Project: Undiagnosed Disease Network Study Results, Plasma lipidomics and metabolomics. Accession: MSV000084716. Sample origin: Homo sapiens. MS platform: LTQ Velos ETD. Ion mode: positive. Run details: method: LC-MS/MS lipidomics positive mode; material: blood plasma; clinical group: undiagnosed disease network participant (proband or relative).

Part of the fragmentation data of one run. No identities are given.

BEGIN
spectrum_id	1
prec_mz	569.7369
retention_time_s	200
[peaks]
391.0809;49
449.1208;64
469.2653;49
471.1074;353
471.8180;1000
483.2437;50
509.7210;95
510.9107;92
512.1132;60
525.2501;80
535.3476;72
551.1732;203
552.3736;261
553.3252;161
END

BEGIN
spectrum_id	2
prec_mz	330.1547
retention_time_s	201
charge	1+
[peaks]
123.0537;70
186.0721;240
207.0588;1000
252.9233;67
258.1524;70
268.1711;129
269.1749;115
270.1936;351
271.1004;66
272.1617;109
294.1999;66
295.0676;65
312.1377;278
313.0577;358
END

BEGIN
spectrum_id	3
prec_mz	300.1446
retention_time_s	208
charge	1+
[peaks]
86.0452;408
97.0623;55
112.0846;55
114.0956;68
140.0341;75
155.1273;88
168.1431;177
207.0754;62
223.1672;71
240.1779;74
255.2333;59
268.1854;57
282.1326;681
283.0821;1000
END

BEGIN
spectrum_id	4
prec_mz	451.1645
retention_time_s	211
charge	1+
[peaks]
331.0303;47
376.9187;33
387.0904;562
394.9729;1000
433.0255;484
END

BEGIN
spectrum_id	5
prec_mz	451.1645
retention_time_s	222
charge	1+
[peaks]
331.1990;49
387.1713;512
395.0787;1000
433.1115;528
END

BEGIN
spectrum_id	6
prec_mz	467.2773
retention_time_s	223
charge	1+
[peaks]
179.1667;79
293.1982;83
379.2616;68
382.0344;76
389.1987;166
405.1015;119
407.1915;182
409.1387;95
411.1103;347
424.8225;65
431.4044;135
435.1652;500
449.2281;1000
450.2243;308
END

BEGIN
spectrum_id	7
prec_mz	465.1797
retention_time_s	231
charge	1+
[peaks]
331.0265;39
377.0527;24
387.0739;641
408.9970;495
433.0388;1000
447.2383;37
END

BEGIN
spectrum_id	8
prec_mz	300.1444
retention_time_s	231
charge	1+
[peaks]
126.1039;22
168.0744;22
193.1193;30
243.1503;29
254.2721;45
257.7600;21
282.1006;192
283.1009;1000
END

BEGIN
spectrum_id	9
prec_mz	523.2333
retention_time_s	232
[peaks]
116.8928;67
165.7914;74
174.8979;90
208.1549;104
212.0498;74
335.0775;66
362.8402;472
380.8511;129
433.1555;122
434.1026;72
442.8076;861
460.8183;1000
465.1802;278
481.0045;104
END

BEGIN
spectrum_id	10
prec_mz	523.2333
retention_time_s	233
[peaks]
307.0008;39
313.0872;38
393.3005;48
403.2545;73
407.2318;41
419.2658;56
425.0767;117
435.1873;35
463.1988;71
465.1927;1000
491.2980;55
505.3287;285
506.1350;88
514.4235;83
END

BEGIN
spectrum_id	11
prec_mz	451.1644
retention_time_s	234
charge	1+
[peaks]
331.0631;47
377.0525;26
387.0938;549
395.0229;1000
433.0519;519
END

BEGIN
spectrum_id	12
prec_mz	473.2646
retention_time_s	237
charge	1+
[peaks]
279.1580;109
311.3733;100
341.2112;108
343.3029;121
371.1903;216
409.2385;535
410.2562;195
413.4269;152
415.2527;195
417.2038;234
419.2832;101
437.4282;416
454.3940;113
455.4015;1000
END
